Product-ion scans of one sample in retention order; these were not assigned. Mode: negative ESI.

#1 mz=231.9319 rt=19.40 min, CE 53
m/z = 51.217,62.385,70.659,91.975,140.718,207.398
I(rel) = 67.5,80.4,81.9,100.0,87.2,96.3

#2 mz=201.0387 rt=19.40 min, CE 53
m/z = 84.490,89.025,113.669,134.703,140.073,150.569,152.620,197.288
I(rel) = 21.0,100.0,22.5,23.7,22.0,21.3,22.4,24.5

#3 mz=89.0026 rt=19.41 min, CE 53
m/z = 71.014,87.009
I(rel) = 100.0,64.6

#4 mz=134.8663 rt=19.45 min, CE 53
m/z = 56.913,89.025,124.120,129.948,134.867
I(rel) = 4.8,7.7,5.5,5.3,100.0

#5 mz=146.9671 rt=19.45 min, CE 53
m/z = 61.988,87.926,89.025,102.950
I(rel) = 100.0,12.4,6.4,12.9

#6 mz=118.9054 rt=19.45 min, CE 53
m/z = 50.636,53.957,60.678,69.561,73.789,101.956
I(rel) = 81.8,79.4,83.5,97.5,92.1,100.0

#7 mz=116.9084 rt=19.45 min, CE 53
m/z = 53.036,71.050,73.030,99.927
I(rel) = 19.5,31.4,34.5,100.0

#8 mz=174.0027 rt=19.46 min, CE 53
m/z = 61.988,64.958,82.063,91.976,162.151
I(rel) = 100.0,4.9,4.7,6.5,5.4

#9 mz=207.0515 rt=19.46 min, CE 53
m/z = 50.504,53.183,55.059,55.246,78.708,79.461,143.053,157.750,200.429,204.974
I(rel) = 68.7,99.1,68.6,70.5,85.0,75.6,80.5,93.4,100.0,82.2

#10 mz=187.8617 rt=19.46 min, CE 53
m/z = 56.941,66.419,78.885,101.139,112.338,155.386
I(rel) = 87.5,73.8,73.1,98.8,90.6,100.0

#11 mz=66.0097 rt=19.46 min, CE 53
m/z = 66.010
I(rel) = 100.0

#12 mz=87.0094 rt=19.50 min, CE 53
m/z = 56.146,64.035,87.009
I(rel) = 18.6,19.4,100.0

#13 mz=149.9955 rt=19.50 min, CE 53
m/z = 71.274,72.402
I(rel) = 83.3,100.0

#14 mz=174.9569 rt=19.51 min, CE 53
m/z = 81.932,90.972,91.975,118.967,146.962,150.185
I(rel) = 13.8,45.2,17.0,98.1,100.0,14.2

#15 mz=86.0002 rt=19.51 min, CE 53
m/z = 51.424,52.555,53.478,60.207,75.665,82.822,86.000
I(rel) = 37.6,41.7,35.0,39.1,42.7,37.8,100.0

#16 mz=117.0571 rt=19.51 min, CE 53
m/z = 54.035,71.050,73.030,99.927,117.057
I(rel) = 24.6,51.7,40.9,100.0,67.3

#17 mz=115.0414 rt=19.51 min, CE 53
m/z = 52.242,57.330,71.817,88.777,90.481,100.394,104.967
I(rel) = 80.1,86.0,96.4,84.6,95.5,100.0,85.1

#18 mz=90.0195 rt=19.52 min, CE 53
m/z = 66.994,83.527
I(rel) = 97.8,100.0

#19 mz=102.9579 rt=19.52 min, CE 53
m/z = 57.034,59.014,73.030
I(rel) = 44.4,100.0,74.2

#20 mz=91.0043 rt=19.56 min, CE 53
m/z = 53.089,58.271,59.703,72.794,74.724,76.527,85.765
I(rel) = 95.0,81.2,72.4,73.6,100.0,98.4,76.9

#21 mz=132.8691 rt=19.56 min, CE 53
m/z = 57.384,70.029,74.748,132.869
I(rel) = 8.0,7.8,8.3,100.0

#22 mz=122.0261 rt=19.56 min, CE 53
m/z = 61.988,83.997,94.030,97.134,122.026
I(rel) = 43.7,36.7,81.9,40.8,100.0

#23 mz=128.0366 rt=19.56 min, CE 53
m/z = 81.983,99.048,128.037
I(rel) = 43.8,100.0,67.9

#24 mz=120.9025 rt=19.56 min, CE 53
m/z = 55.127,57.317,99.298,116.340
I(rel) = 72.0,92.6,87.5,100.0

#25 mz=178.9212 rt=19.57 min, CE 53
m/z = 53.387,56.065,57.975,81.503,90.141,101.573,105.453,123.757,138.193,175.631
I(rel) = 94.0,81.7,92.2,90.9,80.9,86.3,91.0,100.0,100.0,94.2

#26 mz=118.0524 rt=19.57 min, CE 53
m/z = 51.795,52.746,64.158,83.605
I(rel) = 65.1,78.8,100.0,74.7

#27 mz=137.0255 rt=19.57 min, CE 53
m/z = 93.035,109.934,137.025
I(rel) = 100.0,14.2,22.2

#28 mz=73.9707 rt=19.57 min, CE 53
m/z = 71.789
I(rel) = 100.0

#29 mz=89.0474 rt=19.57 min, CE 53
m/z = 71.014,87.009
I(rel) = 100.0,67.6

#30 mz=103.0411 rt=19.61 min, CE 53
m/z = 57.034,59.014,73.030,103.041
I(rel) = 24.4,100.0,32.9,83.4

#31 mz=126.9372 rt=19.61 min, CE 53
m/z = 82.946,88.301,88.325
I(rel) = 100.0,20.9,19.7

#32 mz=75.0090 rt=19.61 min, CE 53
m/z = 54.455,55.038,56.854,75.009
I(rel) = 8.5,7.6,7.8,100.0

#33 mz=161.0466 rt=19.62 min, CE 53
m/z = 60.355,73.030,117.724,134.154
I(rel) = 81.5,100.0,98.2,98.1

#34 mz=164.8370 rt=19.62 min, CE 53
m/z = 85.052,92.051,161.908,164.837
I(rel) = 67.8,67.9,72.1,100.0

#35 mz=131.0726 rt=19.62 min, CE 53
m/z = 54.456,58.875,64.737,71.434,85.066,131.072
I(rel) = 52.9,67.9,61.1,69.4,100.0,75.3

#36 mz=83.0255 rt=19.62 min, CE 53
m/z = 52.394,61.317,66.084,68.302,70.459,72.293,83.026
I(rel) = 21.0,26.7,22.6,29.3,24.5,27.3,100.0

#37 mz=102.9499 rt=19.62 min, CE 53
m/z = 57.034,59.014,73.030
I(rel) = 37.0,100.0,41.5

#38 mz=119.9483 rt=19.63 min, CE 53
m/z = 51.837,54.403,57.748,61.988,66.694,71.536,90.973,110.516
I(rel) = 13.5,14.6,13.5,100.0,15.8,15.7,16.6,15.0

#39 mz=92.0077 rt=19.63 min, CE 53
m/z = 55.612,60.333
I(rel) = 89.7,100.0

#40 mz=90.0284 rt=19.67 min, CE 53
m/z = 51.273,51.593,72.017,75.639,88.042,90.029
I(rel) = 3.3,3.3,5.1,4.1,4.3,100.0

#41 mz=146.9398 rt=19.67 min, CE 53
m/z = 61.988,87.926,89.025,94.045,102.950
I(rel) = 100.0,8.0,5.7,4.4,5.1

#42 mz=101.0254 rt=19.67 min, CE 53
m/z = 54.707,56.791,57.684,61.016,91.272,95.776
I(rel) = 77.7,88.8,97.9,88.6,93.2,100.0

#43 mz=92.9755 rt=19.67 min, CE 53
m/z = 57.341
I(rel) = 100.0

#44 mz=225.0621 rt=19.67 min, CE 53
m/z = 53.756,54.037,57.565,59.187,68.100,142.812,171.623,177.494
I(rel) = 75.1,70.2,67.3,81.2,66.5,100.0,94.2,83.2

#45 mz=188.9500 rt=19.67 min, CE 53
m/z = 54.196,59.841,67.205,67.770,75.433,100.199,111.435,143.121,164.911
I(rel) = 83.7,71.4,71.8,76.4,73.4,83.6,83.0,99.6,100.0

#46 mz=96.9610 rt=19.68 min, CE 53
m/z = 60.064,63.994,78.956,78.959,79.958,85.920,96.961
I(rel) = 11.7,11.2,12.5,83.8,29.2,13.7,100.0

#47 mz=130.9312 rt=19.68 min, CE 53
m/z = 85.067,103.235
I(rel) = 100.0,59.4

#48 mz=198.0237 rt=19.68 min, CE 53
m/z = 61.988,63.962,76.079,132.073
I(rel) = 100.0,75.3,70.0,64.9

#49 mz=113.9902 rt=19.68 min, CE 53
m/z = 61.280,65.888
I(rel) = 82.9,100.0

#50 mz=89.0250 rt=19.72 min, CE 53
m/z = 71.014,87.010,89.025
I(rel) = 2.7,2.0,100.0

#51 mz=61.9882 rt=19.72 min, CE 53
m/z = 61.988
I(rel) = 100.0

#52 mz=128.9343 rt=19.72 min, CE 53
m/z = 62.740,72.720,84.944,103.698,114.178,123.664
I(rel) = 29.8,31.6,100.0,30.9,29.2,30.5

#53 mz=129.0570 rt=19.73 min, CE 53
m/z = 50.381,57.589,71.683,73.878,84.944,100.286
I(rel) = 22.2,23.4,23.8,25.2,100.0,27.2

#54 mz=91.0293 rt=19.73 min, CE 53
m/z = 51.232,70.047,91.030
I(rel) = 21.4,31.6,100.0

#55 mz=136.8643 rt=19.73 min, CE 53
m/z = 64.036,85.018,93.035,114.936,136.864
I(rel) = 14.1,14.1,100.0,14.1,99.1

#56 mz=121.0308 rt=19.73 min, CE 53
m/z = 51.239,73.618,79.208,108.023,121.031
I(rel) = 9.9,13.0,12.9,13.3,100.0

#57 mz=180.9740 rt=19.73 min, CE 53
m/z = 60.060,62.960,64.058,83.026,103.128,111.956
I(rel) = 75.3,89.5,78.8,95.6,88.5,100.0

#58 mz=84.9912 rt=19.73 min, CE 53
m/z = 52.499,52.818,53.910,56.477,59.970
I(rel) = 94.5,84.7,82.1,78.8,100.0

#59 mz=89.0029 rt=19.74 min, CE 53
m/z = 71.014,87.009
I(rel) = 100.0,58.3

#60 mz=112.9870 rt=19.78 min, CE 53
m/z = 68.996,112.987
I(rel) = 100.0,4.1

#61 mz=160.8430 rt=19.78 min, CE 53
m/z = 52.082,57.909,82.034,160.843
I(rel) = 11.4,11.2,15.8,100.0

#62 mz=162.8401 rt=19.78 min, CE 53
m/z = 54.630,55.538,71.901,92.877,128.326,128.376,136.600,162.840
I(rel) = 21.1,24.2,20.1,22.1,30.1,22.6,28.1,100.0

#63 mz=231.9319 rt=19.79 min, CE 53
m/z = 95.078,152.922,203.059,211.262,230.113
I(rel) = 100.0,78.7,98.5,92.6,94.9

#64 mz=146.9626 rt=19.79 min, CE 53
m/z = 61.988,73.102,80.901,89.025,101.078,102.950
I(rel) = 100.0,4.1,4.5,7.7,4.0,5.3

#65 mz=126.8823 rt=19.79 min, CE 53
m/z = 56.684,72.278,81.138,82.946,84.023,102.910,104.738
I(rel) = 15.2,19.3,17.9,100.0,17.1,22.5,21.5

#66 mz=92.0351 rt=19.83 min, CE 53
m/z = 53.172,61.454,66.200,76.951,92.035
I(rel) = 3.0,3.0,3.0,3.3,100.0

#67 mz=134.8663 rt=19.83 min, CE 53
m/z = 53.786,61.955,62.569,63.362,69.594,78.519,89.025,125.245,134.867
I(rel) = 7.2,7.5,8.4,9.6,8.4,9.1,11.1,9.5,100.0

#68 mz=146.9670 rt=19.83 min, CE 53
m/z = 58.959,61.988,87.926,89.025,102.950,130.959
I(rel) = 5.6,100.0,10.2,5.4,6.9,4.4

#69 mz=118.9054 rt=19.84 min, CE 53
m/z = 52.561,82.410,99.964
I(rel) = 66.6,100.0,86.9

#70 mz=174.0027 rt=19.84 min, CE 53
m/z = 61.988,64.753,71.521,106.204,169.141
I(rel) = 100.0,5.4,6.0,5.8,6.5

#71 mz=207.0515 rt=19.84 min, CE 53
m/z = 55.383,58.249,59.368,62.170,71.293,78.855,85.679,103.870,131.536,150.461
I(rel) = 81.1,82.0,88.3,83.7,88.1,88.2,80.0,87.1,100.0,82.8

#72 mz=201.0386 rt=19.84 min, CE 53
m/z = 89.025,91.974,139.184,160.051
I(rel) = 100.0,23.2,19.4,21.7

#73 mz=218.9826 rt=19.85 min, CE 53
m/z = 51.942,56.912,64.850,74.767,126.261,128.584,168.036
I(rel) = 61.7,78.7,76.4,90.0,82.8,84.0,100.0

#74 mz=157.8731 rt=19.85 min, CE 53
m/z = 53.740,53.780,57.975,59.359,59.448,77.349,82.484,85.507,93.531,119.477
I(rel) = 12.3,11.3,100.0,11.5,13.0,12.4,13.8,16.2,13.9,15.9

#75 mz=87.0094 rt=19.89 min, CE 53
m/z = 50.120,55.159,57.784,59.047,62.278,62.884,87.009
I(rel) = 15.3,14.2,14.3,14.0,14.3,13.1,100.0

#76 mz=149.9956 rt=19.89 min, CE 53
m/z = 53.499,85.348,89.088
I(rel) = 95.0,100.0,97.2

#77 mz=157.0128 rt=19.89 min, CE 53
m/z = 51.090,51.572,64.676,89.025,89.765,129.082
I(rel) = 18.5,15.7,19.0,100.0,15.4,23.0

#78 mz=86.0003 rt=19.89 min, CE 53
m/z = 53.100,57.250,64.911,74.824,86.000
I(rel) = 34.9,37.3,37.7,45.5,100.0

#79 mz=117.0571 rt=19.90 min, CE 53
m/z = 58.926,73.030,99.927
I(rel) = 48.7,69.2,100.0

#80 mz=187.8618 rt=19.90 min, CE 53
m/z = 51.382,61.988,62.827,141.870
I(rel) = 55.8,100.0,55.7,94.0

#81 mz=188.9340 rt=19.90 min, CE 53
m/z = 52.382,56.131,67.715,127.329,138.590,163.105
I(rel) = 70.1,71.8,94.7,76.7,100.0,79.3

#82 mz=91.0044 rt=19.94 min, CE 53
m/z = 57.167,64.842,67.556,68.726,70.738,71.650,72.058,72.368,82.930
I(rel) = 69.1,74.1,100.0,70.4,75.2,90.9,77.9,77.2,81.9

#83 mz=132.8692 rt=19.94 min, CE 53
m/z = 60.747,62.386,69.292,75.246,132.869
I(rel) = 8.7,7.6,7.4,10.7,100.0

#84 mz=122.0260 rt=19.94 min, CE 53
m/z = 61.988,94.031,122.026
I(rel) = 76.4,76.5,100.0

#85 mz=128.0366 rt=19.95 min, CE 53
m/z = 78.856,93.212,98.411,112.815,128.037
I(rel) = 46.9,45.7,44.7,44.3,100.0

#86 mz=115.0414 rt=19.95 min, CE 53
m/z = 51.099,56.157,60.740,104.712
I(rel) = 87.3,70.4,87.1,100.0

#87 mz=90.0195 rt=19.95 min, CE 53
m/z = 53.167,55.624,59.508,64.737,66.644
I(rel) = 82.7,89.7,96.9,91.7,100.0

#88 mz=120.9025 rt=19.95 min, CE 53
m/z = 52.786,54.288,59.905,65.127,85.567,99.501
I(rel) = 81.6,76.6,77.7,92.0,91.7,100.0

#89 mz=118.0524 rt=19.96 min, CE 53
m/z = 74.025,76.685,79.722,106.015
I(rel) = 96.6,99.5,100.0,98.0

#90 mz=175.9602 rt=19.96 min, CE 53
m/z = 61.475,62.742,62.782,71.922,76.089,80.183,117.549,171.354
I(rel) = 83.2,70.8,89.3,98.1,73.5,73.2,81.3,100.0

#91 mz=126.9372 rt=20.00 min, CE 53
m/z = 50.100,72.818,82.946,121.187
I(rel) = 12.3,15.3,100.0,15.8

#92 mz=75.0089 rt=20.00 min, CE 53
m/z = 52.317,60.032,60.507,65.185,66.770,75.009
I(rel) = 7.8,7.0,8.2,7.4,7.5,100.0

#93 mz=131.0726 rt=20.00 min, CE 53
m/z = 58.216,58.417,68.446,83.031,85.067,85.448,85.802,89.152,95.553,120.549
I(rel) = 53.9,57.1,50.4,54.6,100.0,49.6,63.9,54.9,55.5,68.5

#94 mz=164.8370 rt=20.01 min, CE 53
m/z = 55.195,108.939,123.113,164.837
I(rel) = 59.2,76.0,72.1,100.0

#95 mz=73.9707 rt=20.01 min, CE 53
m/z = 61.677,72.452
I(rel) = 100.0,99.7

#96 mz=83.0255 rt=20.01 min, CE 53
m/z = 56.238,59.796,64.588,72.894,75.691,83.026
I(rel) = 32.4,38.1,29.1,33.9,30.0,100.0

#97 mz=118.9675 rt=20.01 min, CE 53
m/z = 51.178,53.099,53.362,65.865,84.650,102.278
I(rel) = 80.0,81.4,89.0,89.1,100.0,97.4

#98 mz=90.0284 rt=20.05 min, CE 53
m/z = 63.916,76.982,81.885,90.029
I(rel) = 4.1,4.4,4.5,100.0

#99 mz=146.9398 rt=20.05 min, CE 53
m/z = 58.959,61.988,90.972,102.950,115.897,118.968
I(rel) = 7.7,100.0,17.2,7.1,5.9,29.2

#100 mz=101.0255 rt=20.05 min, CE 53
m/z = 61.112,63.929,87.820
I(rel) = 79.0,84.1,100.0

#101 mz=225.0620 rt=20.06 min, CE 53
m/z = 54.998,74.849,80.809,81.704,141.141,160.727,182.213
I(rel) = 72.3,100.0,76.1,89.1,82.3,97.2,97.0

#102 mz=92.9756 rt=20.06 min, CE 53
m/z = 53.012,72.039,79.897,82.052
I(rel) = 78.7,100.0,92.2,90.2

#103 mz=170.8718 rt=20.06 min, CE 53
m/z = 51.445,56.119,78.862,79.661,83.630,89.868,91.670,91.986,126.882,131.755
I(rel) = 84.5,83.5,84.1,98.4,84.3,85.8,96.7,99.5,100.0,89.9

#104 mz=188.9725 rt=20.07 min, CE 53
m/z = 59.014,130.167,162.995,164.082
I(rel) = 94.2,81.2,83.6,100.0

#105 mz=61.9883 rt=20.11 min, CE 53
m/z = 61.988
I(rel) = 100.0

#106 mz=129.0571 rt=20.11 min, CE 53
m/z = 53.195,59.398,62.112,84.944,119.470
I(rel) = 31.5,30.8,30.9,100.0,35.2

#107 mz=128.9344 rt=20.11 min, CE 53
m/z = 51.730,54.166,57.405,59.370,77.320,83.691,84.944,104.334
I(rel) = 31.9,39.0,35.6,34.0,35.4,35.0,100.0,33.8

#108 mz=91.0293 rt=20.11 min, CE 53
m/z = 50.481,67.015,91.029
I(rel) = 25.6,31.6,100.0

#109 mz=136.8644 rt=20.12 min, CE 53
m/z = 72.838,79.187,88.199,93.035,130.934,136.864
I(rel) = 17.8,18.1,16.3,76.4,21.1,100.0

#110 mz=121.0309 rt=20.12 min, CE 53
m/z = 54.970,84.966,92.028,121.031
I(rel) = 10.7,10.0,10.4,100.0

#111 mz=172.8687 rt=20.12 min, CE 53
m/z = 55.882,63.963,78.280,154.949
I(rel) = 90.4,85.6,98.4,100.0

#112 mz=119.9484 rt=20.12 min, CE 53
m/z = 51.199,51.338,52.111,58.132,61.988,71.475,84.465
I(rel) = 22.9,18.8,22.1,20.2,100.0,21.3,23.3

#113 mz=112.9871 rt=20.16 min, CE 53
m/z = 56.241,57.400,68.996,93.785,109.478
I(rel) = 4.1,4.2,100.0,4.3,5.6

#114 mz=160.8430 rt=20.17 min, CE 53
m/z = 50.195,53.232,59.014,69.698,85.926,96.190,116.416,133.255,144.492,160.843
I(rel) = 12.1,13.6,15.7,15.9,16.0,17.1,17.9,16.9,16.2,100.0

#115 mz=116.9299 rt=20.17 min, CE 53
m/z = 73.030,99.927,116.930
I(rel) = 39.2,100.0,72.3

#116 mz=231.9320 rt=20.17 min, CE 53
m/z = 51.195,59.167,87.081,119.865,129.808,150.620,154.568,178.641,187.707,216.312
I(rel) = 79.5,83.5,83.4,85.2,90.3,87.7,84.0,86.1,100.0,88.3

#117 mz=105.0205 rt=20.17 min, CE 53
m/z = 53.546,56.467,59.257,63.663,76.430
I(rel) = 75.4,100.0,94.2,75.4,94.7

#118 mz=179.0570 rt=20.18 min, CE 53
m/z = 57.976,116.900,122.960,150.955
I(rel) = 67.8,66.0,96.5,100.0

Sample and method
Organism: Rattus norvegicus
Instrument: Thermo Q Exactive Orbitrap
Treatment: fluoxetine
Material: serum
Time: 3 weeks treatment
Dose: 15 mg/kg/day
Health: control (group housed)
This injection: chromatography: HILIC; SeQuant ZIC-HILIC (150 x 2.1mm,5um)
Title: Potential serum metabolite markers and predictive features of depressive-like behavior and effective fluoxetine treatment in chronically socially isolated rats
